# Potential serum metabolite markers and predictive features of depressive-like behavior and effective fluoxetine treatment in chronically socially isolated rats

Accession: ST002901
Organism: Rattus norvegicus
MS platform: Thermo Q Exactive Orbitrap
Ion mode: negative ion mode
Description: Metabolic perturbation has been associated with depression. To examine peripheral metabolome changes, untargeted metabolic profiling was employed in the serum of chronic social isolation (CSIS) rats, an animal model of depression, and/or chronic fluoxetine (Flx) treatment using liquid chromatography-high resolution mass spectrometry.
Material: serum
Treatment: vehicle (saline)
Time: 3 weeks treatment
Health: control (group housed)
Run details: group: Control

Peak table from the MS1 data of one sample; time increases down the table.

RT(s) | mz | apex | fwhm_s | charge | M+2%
167 | 98.908 | 2.1e4 | 17 | - | -
167 | 306.995 | 1.9e4 | 23 | - | -
170 | 708.433 | 3.8e5 | 13 | 1 | -
170 | 243.064 | 2.7e5 | 13 | - | -
170 | 138.057 | 2.7e5 | 10 | 1 | -
170 | 155.875 | 2.4e5 | 36 | - | -
170 | 202.073 | 1.3e5 | 13 | - | -
170 | 549.342 | 1.2e5 | 13 | - | -
170 | 157.873 | 1.1e5 | 36 | - | -
170 | 398.101 | 1.1e5 | 16 | - | -
170 | 234.062 | 1.0e5 | 13 | - | -
170 | 174.078 | 8.7e4 | 26 | - | -
170 | 209.049 | 8.3e4 | 16 | - | -
170 | 853.406 | 7.9e4 | 13 | - | -
170 | 244.046 | 7.6e4 | 16 | - | -
170 | 153.020 | 7.1e4 | 20 | - | -
170 | 124.078 | 4.6e4 | 13 | - | -
170 | 232.976 | 3.3e4 | 13 | - | -
170 | 137.062 | 3.2e4 | 17 | - | -
170 | 165.016 | 2.9e4 | 23 | - | -
170 | 303.108 | 1.9e4 | 39 | - | -
173 | 680.402 | 4.6e5 | 13 | 1 | -
173 | 347.117 | 3.4e5 | 16 | 1 | -
173 | 247.028 | 1.6e5 | 16 | - | -
173 | 255.992 | 1.4e5 | 16 | - | -
173 | 529.159 | 1.3e5 | 13 | - | -
173 | 253.093 | 1.1e5 | 16 | - | -
173 | 254.013 | 8.7e4 | 13 | - | -
173 | 273.020 | 7.3e4 | 16 | - | -
173 | 89.048 | 6.4e4 | 26 | - | -
173 | 494.258 | 5.6e4 | 16 | 1 | -
173 | 169.019 | 5.4e4 | 13 | - | -
173 | 826.377 | 5.0e4 | 10 | - | -
173 | 531.157 | 5.0e4 | 16 | - | -
173 | 174.042 | 3.9e4 | 16 | - | -
173 | 736.464 | 3.1e4 | 16 | - | -
173 | 133.047 | 2.9e4 | 16 | - | -
173 | 231.062 | 2.3e4 | 20 | - | -
173 | 185.119 | 2.0e4 | 23 | - | -
173 | 138.861 | 1.9e4 | 33 | - | -
177 | 134.039 | 4.3e5 | 16 | 1 | -
177 | 132.869 | 4.2e5 | 36 | - | -
177 | 133.031 | 3.4e5 | 13 | - | -
177 | 279.060 | 2.9e5 | 16 | 1 | -
177 | 134.866 | 2.6e5 | 33 | - | -
177 | 456.060 | 2.1e5 | 16 | 1 | -
177 | 178.028 | 2.1e5 | 13 | - | -
177 | 593.345 | 2.0e5 | 13 | - | -
177 | 208.066 | 1.6e5 | 20 | - | -
177 | 227.961 | 1.4e5 | 16 | - | -
177 | 136.864 | 1.1e5 | 36 | - | -
177 | 166.010 | 9.7e4 | 23 | - | -
177 | 523.327 | 8.0e4 | 16 | - | -
177 | 108.047 | 7.0e4 | 16 | - | -
177 | 263.091 | 6.9e4 | 13 | - | -
177 | 68.253 | 6.8e4 | 13 | - | -
177 | 188.057 | 6.3e4 | 20 | - | -
177 | 79.957 | 5.7e4 | 16 | - | -
177 | 293.078 | 5.0e4 | 13 | - | -
177 | 149.062 | 4.9e4 | 23 | - | -
177 | 426.050 | 4.9e4 | 10 | - | -
177 | 170.047 | 3.8e4 | 13 | - | -
177 | 165.907 | 3.0e4 | 26 | - | -
177 | 352.122 | 2.9e4 | 13 | - | -
177 | 164.892 | 2.9e4 | 46 | - | -
177 | 146.062 | 2.9e4 | 13 | - | -
177 | 292.122 | 2.7e4 | 16 | - | -
177 | 275.114 | 2.1e4 | 33 | - | -
177 | 249.098 | 1.8e4 | 46 | - | -
180 | 164.013 | 2.9e5 | 23 | - | -
180 | 187.026 | 2.8e5 | 16 | - | -
180 | 484.001 | 2.4e5 | 13 | - | -
180 | 128.041 | 2.4e5 | 16 | 1 | 106
180 | 162.057 | 2.3e5 | 13 | - | -
180 | 237.044 | 1.7e5 | 16 | - | -
180 | 327.108 | 1.3e5 | 13 | - | -
180 | 258.008 | 1.1e5 | 16 | - | -
180 | 162.041 | 8.4e4 | 13 | - | -
180 | 162.895 | 7.4e4 | 43 | - | -
180 | 218.067 | 6.5e4 | 19 | - | -
180 | 128.075 | 6.2e4 | 16 | - | -
180 | 163.909 | 5.3e4 | 26 | - | -
180 | 128.046 | 4.2e4 | 23 | - | -
180 | 96.961 | 3.8e4 | 16 | - | -
180 | 278.099 | 3.5e4 | 16 | - | -
180 | 289.939 | 3.2e4 | 16 | - | -
180 | 291.936 | 3.2e4 | 10 | - | -
180 | 196.023 | 3.0e4 | 19 | - | -
180 | 231.088 | 2.9e4 | 26 | - | -
180 | 143.036 | 2.7e4 | 33 | - | -
180 | 288.877 | 2.5e4 | 19 | - | -
180 | 333.119 | 2.4e4 | 16 | - | -
180 | 290.874 | 1.7e4 | 19 | - | -
180 | 127.016 | 1.7e4 | 36 | - | -
183 | 164.052 | 4.5e5 | 13 | - | -
183 | 190.073 | 1.5e5 | 16 | - | -
183 | 363.166 | 1.2e5 | 13 | - | -
183 | 228.985 | 7.3e4 | 16 | - | -
183 | 231.932 | 6.9e4 | 33 | - | -
183 | 364.997 | 5.3e4 | 16 | - | -
183 | 362.001 | 4.2e4 | 13 | - | -
183 | 111.010 | 3.9e4 | 13 | - | -
183 | 213.013 | 3.9e4 | 23 | - | -
183 | 254.049 | 3.6e4 | 13 | - | -
183 | 225.044 | 2.4e4 | 19 | - | -
183 | 265.075 | 2.0e4 | 13 | - | -
183 | 128.022 | 1.6e4 | 19 | - | -
183 | 88.005 | 1.6e4 | 46 | - | -
183 | 113.001 | 1.3e4 | 26 | - | -
186 | 91.004 | 4.7e5 | 39 | - | -
186 | 197.013 | 3.0e5 | 13 | - | -
186 | 173.010 | 2.6e5 | 16 | - | -
186 | 201.089 | 1.9e5 | 16 | - | -
186 | 197.809 | 1.7e5 | 23 | - | -
186 | 188.950 | 1.3e5 | 56 | - | -
186 | 115.922 | 1.1e5 | 125 | - | -
186 | 195.811 | 1.0e5 | 26 | - | -
186 | 240.034 | 9.3e4 | 13 | - | -
186 | 486.017 | 9.0e4 | 16 | - | -
186 | 248.078 | 7.8e4 | 16 | - | -
186 | 89.035 | 6.6e4 | 42 | - | -
186 | 199.806 | 6.6e4 | 23 | - | -
186 | 331.013 | 5.6e4 | 16 | - | -
186 | 147.031 | 5.3e4 | 16 | - | -
186 | 194.013 | 5.2e4 | 13 | - | -
186 | 335.171 | 3.7e4 | 13 | - | -
186 | 185.995 | 3.4e4 | 23 | - | -
186 | 239.060 | 2.5e4 | 19 | - | -
186 | 110.026 | 2.5e4 | 29 | - | -
186 | 135.021 | 2.5e4 | 13 | - | -
186 | 94.005 | 2.4e4 | 72 | - | -
186 | 110.001 | 2.3e4 | 29 | - | -
186 | 219.992 | 2.3e4 | 23 | - | -
186 | 104.044 | 2.1e4 | 23 | - | -
186 | 201.803 | 1.4e4 | 16 | - | -
189 | 414.096 | 4.9e5 | 16 | 1 | 28
189 | 120.040 | 2.2e5 | 23 | - | -
189 | 230.013 | 2.1e5 | 16 | 1 | -
189 | 154.016 | 1.5e5 | 16 | - | -
189 | 275.023 | 1.1e5 | 16 | - | -
189 | 228.034 | 6.9e4 | 16 | - | -
189 | 155.013 | 6.6e4 | 10 | - | -
189 | 361.053 | 4.2e4 | 10 | - | -
189 | 162.840 | 3.6e4 | 16 | - | -
189 | 239.077 | 3.5e4 | 13 | - | -
189 | 160.843 | 2.9e4 | 16 | - | -
189 | 261.088 | 2.8e4 | 16 | - | -
189 | 270.059 | 2.1e4 | 16 | - | -
193 | 133.993 | 2.0e5 | 16 | - | -
193 | 146.047 | 1.8e5 | 16 | - | -
193 | 501.082 | 1.7e5 | 10 | - | -
193 | 266.994 | 6.8e4 | 16 | - | -
193 | 257.013 | 2.6e4 | 13 | - | -
193 | 324.969 | 2.5e4 | 13 | - | -
193 | 492.035 | 1.4e4 | 13 | - | -
196 | 367.045 | 4.2e5 | 13 | - | -
196 | 206.046 | 3.7e5 | 13 | 1 | -
196 | 318.058 | 1.6e5 | 13 | - | -
196 | 136.993 | 1.2e5 | 26 | - | -
196 | 287.023 | 9.6e4 | 26 | 1 | -
196 | 499.066 | 9.0e4 | 13 | - | -
196 | 291.039 | 8.0e4 | 16 | - | -
196 | 193.036 | 6.1e4 | 23 | - | -
196 | 489.017 | 5.7e4 | 13 | - | -
196 | 595.385 | 5.5e4 | 19 | - | -
196 | 125.037 | 5.2e4 | 16 | - | -
196 | 418.964 | 4.6e4 | 13 | - | -
196 | 416.966 | 4.0e4 | 13 | - | -
196 | 426.141 | 4.0e4 | 16 | - | -
196 | 375.104 | 3.8e4 | 16 | - | -
196 | 431.211 | 2.9e4 | 16 | - | -
196 | 293.036 | 2.6e4 | 16 | - | -
196 | 382.075 | 1.3e4 | 13 | - | -
199 | 360.094 | 1.3e5 | 13 | - | -
199 | 595.203 | 9.3e4 | 13 | - | -
199 | 281.089 | 6.8e4 | 13 | - | -
199 | 333.075 | 6.6e4 | 13 | - | -
199 | 112.981 | 2.4e4 | 13 | - | -
199 | 225.062 | 1.7e4 | 19 | - | -
199 | 256.059 | 1.2e4 | 13 | - | -
206 | 134.896 | 4.2e5 | 26 | - | -
206 | 224.804 | 3.0e5 | 13 | - | -
206 | 178.881 | 2.3e5 | 32 | - | -
206 | 120.902 | 1.5e5 | 26 | - | -
206 | 243.968 | 1.3e5 | 32 | - | -
206 | 144.925 | 1.3e5 | 55 | - | -
206 | 136.893 | 1.2e5 | 26 | - | -
206 | 96.010 | 1.2e5 | 62 | - | -
206 | 115.022 | 9.8e4 | 65 | - | -
209 | 152.012 | 5.3e5 | 13 | - | -
209 | 86.000 | 5.1e5 | 32 | - | -
209 | 496.274 | 5.0e5 | 10 | 1 | -
209 | 257.078 | 4.6e5 | 10 | - | -
209 | 118.905 | 3.9e5 | 29 | - | -
209 | 510.252 | 3.3e5 | 19 | - | -
209 | 164.052 | 3.2e5 | 10 | 1 | -
209 | 164.036 | 2.7e5 | 13 | - | -
209 | 177.078 | 2.7e5 | 16 | - | -
209 | 165.023 | 2.6e5 | 16 | - | -
209 | 134.050 | 2.5e5 | 13 | - | -
209 | 178.052 | 2.3e5 | 16 | - | -
209 | 138.057 | 2.2e5 | 16 | - | -
209 | 200.057 | 2.2e5 | 13 | - | -
209 | 403.197 | 2.2e5 | 13 | - | -
209 | 133.015 | 2.1e5 | 16 | - | -
209 | 256.066 | 1.8e5 | 23 | - | -
209 | 89.047 | 1.8e5 | 16 | - | -
209 | 72.993 | 1.8e5 | 16 | - | -
209 | 108.023 | 1.5e5 | 16 | - | -
209 | 270.008 | 1.4e5 | 16 | - | -
209 | 173.046 | 1.4e5 | 23 | - | -
209 | 307.140 | 1.4e5 | 19 | - | -
209 | 163.062 | 1.4e5 | 26 | - | -
209 | 393.159 | 1.4e5 | 10 | - | -
209 | 189.077 | 1.3e5 | 16 | - | -
209 | 89.002 | 1.3e5 | 26 | - | -
209 | 174.078 | 1.2e5 | 19 | - | -
209 | 63.992 | 1.0e5 | 23 | - | -
209 | 357.119 | 9.6e4 | 16 | - | -
209 | 258.061 | 9.0e4 | 19 | - | -
209 | 130.931 | 8.4e4 | 19 | - | -
209 | 172.062 | 8.4e4 | 10 | - | -
209 | 173.083 | 7.8e4 | 23 | - | -
209 | 151.041 | 7.6e4 | 26 | - | -
209 | 253.035 | 7.0e4 | 23 | - | -
209 | 125.930 | 6.4e4 | 55 | - | -
209 | 92.976 | 6.0e4 | 26 | - | -
209 | 409.096 | 5.4e4 | 23 | - | -
209 | 158.083 | 5.1e4 | 23 | - | -
209 | 62.985 | 4.9e4 | 16 | - | -
209 | 140.987 | 4.8e4 | 23 | - | -
209 | 165.907 | 4.5e4 | 29 | - | -
209 | 138.861 | 4.4e4 | 33 | - | -
209 | 135.896 | 4.2e4 | 23 | - | -
212 | 92.035 | 5.1e5 | 16 | - | -
212 | 147.031 | 4.8e5 | 19 | - | -
212 | 79.957 | 4.8e5 | 13 | - | -
212 | 145.052 | 4.4e5 | 13 | - | -
212 | 345.155 | 4.0e5 | 13 | - | -
212 | 75.009 | 3.8e5 | 16 | - | -
212 | 130.052 | 3.8e5 | 13 | - | -
212 | 116.930 | 3.3e5 | 16 | - | -
212 | 219.088 | 3.1e5 | 13 | - | -
212 | 284.969 | 2.9e5 | 16 | - | -
212 | 73.030 | 2.9e5 | 10 | - | -
212 | 131.036 | 2.8e5 | 13 | - | -
212 | 453.176 | 2.7e5 | 13 | - | -
212 | 155.875 | 2.6e5 | 32 | - | -
212 | 71.014 | 2.6e5 | 16 | - | -
212 | 201.023 | 2.6e5 | 19 | - | -
212 | 345.022 | 2.3e5 | 16 | - | -
212 | 117.057 | 2.3e5 | 16 | - | -
212 | 265.147 | 2.2e5 | 13 | - | -
212 | 255.992 | 2.2e5 | 13 | - | -
212 | 267.072 | 2.1e5 | 10 | - | -
212 | 205.072 | 2.1e5 | 16 | - | -
212 | 131.073 | 2.0e5 | 16 | - | -
212 | 100.935 | 2.0e5 | 26 | - | -
212 | 160.062 | 2.0e5 | 16 | - | -
212 | 83.025 | 1.9e5 | 16 | - | -
212 | 171.984 | 1.9e5 | 13 | - | -
212 | 101.025 | 1.9e5 | 13 | - | -
212 | 593.370 | 1.9e5 | 10 | 1 | -
212 | 157.873 | 1.8e5 | 26 | - | -
212 | 425.181 | 1.8e5 | 16 | - | -
212 | 203.057 | 1.7e5 | 16 | - | -
212 | 293.176 | 1.7e5 | 16 | - | -
212 | 142.052 | 1.7e5 | 19 | - | -
212 | 347.171 | 1.6e5 | 16 | - | -
212 | 325.184 | 1.6e5 | 13 | - | -
212 | 280.123 | 1.5e5 | 13 | - | -
212 | 311.168 | 1.5e5 | 13 | - | -
212 | 159.067 | 1.4e5 | 19 | - | -
212 | 195.067 | 1.4e5 | 10 | - | -
212 | 105.020 | 1.3e5 | 19 | - | -
212 | 309.174 | 1.3e5 | 29 | - | -
212 | 339.199 | 1.2e5 | 16 | - | -
212 | 203.002 | 1.1e5 | 29 | - | -
212 | 187.098 | 1.0e5 | 23 | - | -
212 | 174.042 | 1.0e5 | 19 | - | -
212 | 688.938 | 1.0e5 | 16 | - | -
212 | 205.036 | 9.4e4 | 16 | - | -
212 | 211.026 | 9.4e4 | 16 | - | -
212 | 135.031 | 8.9e4 | 16 | - | -
212 | 412.117 | 8.5e4 | 26 | - | -
212 | 446.122 | 8.4e4 | 23 | - | -
212 | 885.550 | 7.8e4 | 23 | 1 | -
212 | 147.067 | 7.8e4 | 16 | - | -
212 | 180.879 | 7.5e4 | 26 | - | -
212 | 175.062 | 7.1e4 | 19 | - | -
212 | 98.908 | 7.0e4 | 16 | - | -
212 | 177.041 | 6.8e4 | 19 | - | -
212 | 401.181 | 5.8e4 | 23 | - | -
212 | 144.046 | 5.7e4 | 16 | - | -
215 | 122.977 | 5.3e5 | 23 | - | -
215 | 210.008 | 4.4e5 | 13 | - | -
215 | 79.956 | 3.6e5 | 16 | - | -
215 | 99.010 | 2.3e5 | 16 | - | -
215 | 246.008 | 1.3e5 | 19 | - | -
215 | 195.043 | 1.2e5 | 13 | - | -
215 | 217.011 | 1.2e5 | 13 | - | -
215 | 216.944 | 1.1e5 | 16 | - | -
215 | 132.047 | 1.1e5 | 13 | - | -
215 | 191.057 | 9.4e4 | 16 | - | -
215 | 198.023 | 7.9e4 | 16 | - | -
215 | 217.058 | 5.6e4 | 26 | - | -
215 | 183.005 | 5.5e4 | 26 | - | -
215 | 69.009 | 5.0e4 | 23 | - | -
215 | 89.034 | 4.3e4 | 29 | - | -
215 | 126.021 | 4.2e4 | 26 | - | -
215 | 122.001 | 4.0e4 | 26 | - | -
218 | 230.022 | 5.4e5 | 13 | - | -
218 | 287.058 | 3.8e5 | 16 | - | -
218 | 257.042 | 3.2e5 | 10 | - | -
218 | 218.997 | 2.1e5 | 16 | - | -
225 | 289.002 | 2.9e5 | 20 | - | -
225 | 160.992 | 1.5e5 | 13 | - | -
225 | 317.068 | 5.2e4 | 13 | - | -
225 | 186.915 | 2.5e4 | 16 | - | -
225 | 164.892 | 2.5e4 | 10 | - | -
225 | 259.987 | 1.9e4 | 13 | - | -
228 | 185.023 | 4.3e5 | 13 | - | -
228 | 230.013 | 2.3e5 | 23 | 1 | -
228 | 116.037 | 2.0e5 | 13 | - | -
228 | 149.046 | 1.5e5 | 17 | - | -
228 | 187.020 | 1.3e5 | 13 | - | -
228 | 197.809 | 1.3e5 | 13 | - | -
228 | 239.078 | 1.3e5 | 13 | - | -
228 | 181.018 | 1.0e5 | 20 | - | -
228 | 257.078 | 1.0e5 | 13 | - | -
228 | 74.025 | 9.1e4 | 13 | - | -
228 | 195.811 | 9.1e4 | 13 | - | -
228 | 144.068 | 8.0e4 | 33 | - | -
228 | 199.806 | 6.7e4 | 13 | - | -
228 | 98.026 | 6.1e4 | 17 | - | -
228 | 301.959 | 4.6e4 | 17 | - | -
228 | 357.082 | 4.0e4 | 13 | - | -
228 | 297.119 | 3.9e4 | 13 | - | -
228 | 93.010 | 3.4e4 | 26 | - | -
228 | 665.427 | 1.6e4 | 13 | - | -
232 | 134.866 | 5.2e5 | 49 | - | -
232 | 209.042 | 3.8e5 | 13 | 1 | -
232 | 92.035 | 2.1e5 | 33 | - | -
232 | 382.256 | 1.9e5 | 13 | - | -
232 | 136.864 | 1.8e5 | 59 | - | -
232 | 244.063 | 1.8e5 | 20 | 1 | -
232 | 212.042 | 1.2e5 | 26 | - | -
232 | 274.074 | 5.4e4 | 16 | - | -
232 | 150.036 | 4.2e4 | 16 | - | -
232 | 243.067 | 4.2e4 | 16 | - | -
232 | 251.052 | 3.0e4 | 13 | - | -
232 | 304.085 | 2.5e4 | 13 | - | -
235 | 124.985 | 1.9e5 | 13 | - | -
235 | 214.881 | 5.7e4 | 16 | - | -
235 | 276.077 | 4.1e4 | 23 | - | -
235 | 320.073 | 3.4e4 | 13 | - | -
235 | 197.046 | 3.3e4 | 13 | - | -
235 | 207.051 | 2.5e4 | 26 | - | -
235 | 161.886 | 2.5e4 | 16 | - | -
235 | 330.077 | 2.3e4 | 16 | - | -
235 | 370.136 | 2.3e4 | 13 | - | -
235 | 173.027 | 2.0e4 | 43 | - | -
235 | 420.079 | 1.9e4 | 16 | - | -
235 | 124.041 | 1.8e4 | 20 | - | -
235 | 167.024 | 1.8e4 | 23 | - | -
235 | 221.078 | 1.7e4 | 16 | - | -
235 | 158.047 | 1.6e4 | 30 | - | -
235 | 306.101 | 1.6e4 | 26 | - | -
235 | 267.081 | 1.4e4 | 13 | - | -
235 | 292.086 | 1.2e4 | 20 | - | -
235 | 464.177 | 1.2e4 | 13 | - | -
235 | 226.057 | 8.4e3 | 23 | - | -
238 | 88.041 | 5.2e5 | 16 | 1 | -
238 | 131.047 | 4.8e5 | 16 | 1 | -
238 | 203.998 | 4.6e5 | 23 | 1 | 4
238 | 194.043 | 4.4e5 | 13 | - | -
238 | 265.068 | 3.7e5 | 13 | - | -
238 | 186.046 | 2.7e5 | 43 | 1 | 32
238 | 246.067 | 2.1e5 | 20 | - | -
238 | 216.057 | 1.9e5 | 36 | - | -
238 | 277.073 | 1.7e5 | 20 | 1 | -
238 | 347.085 | 1.6e5 | 10 | - | -
238 | 202.073 | 8.7e4 | 16 | - | -
238 | 307.084 | 8.5e4 | 16 | - | -
238 | 372.177 | 6.4e4 | 20 | - | -
238 | 248.078 | 6.2e4 | 13 | - | -
238 | 159.888 | 5.3e4 | 20 | - | -
238 | 284.089 | 5.2e4 | 13 | - | -
238 | 408.151 | 5.1e4 | 16 | - | -
238 | 233.013 | 4.9e4 | 26 | - | -
238 | 260.023 | 4.1e4 | 26 | - | -
238 | 248.922 | 4.0e4 | 20 | - | -
238 | 305.068 | 3.8e4 | 23 | - | -
238 | 261.078 | 3.1e4 | 26 | - | -
238 | 85.030 | 3.1e4 | 20 | - | -
238 | 306.088 | 2.7e4 | 16 | - | -
238 | 231.068 | 2.6e4 | 23 | - | -
238 | 210.026 | 2.6e4 | 13 | - | -
238 | 122.895 | 2.2e4 | 16 | - | -
238 | 642.386 | 2.0e4 | 23 | - | -
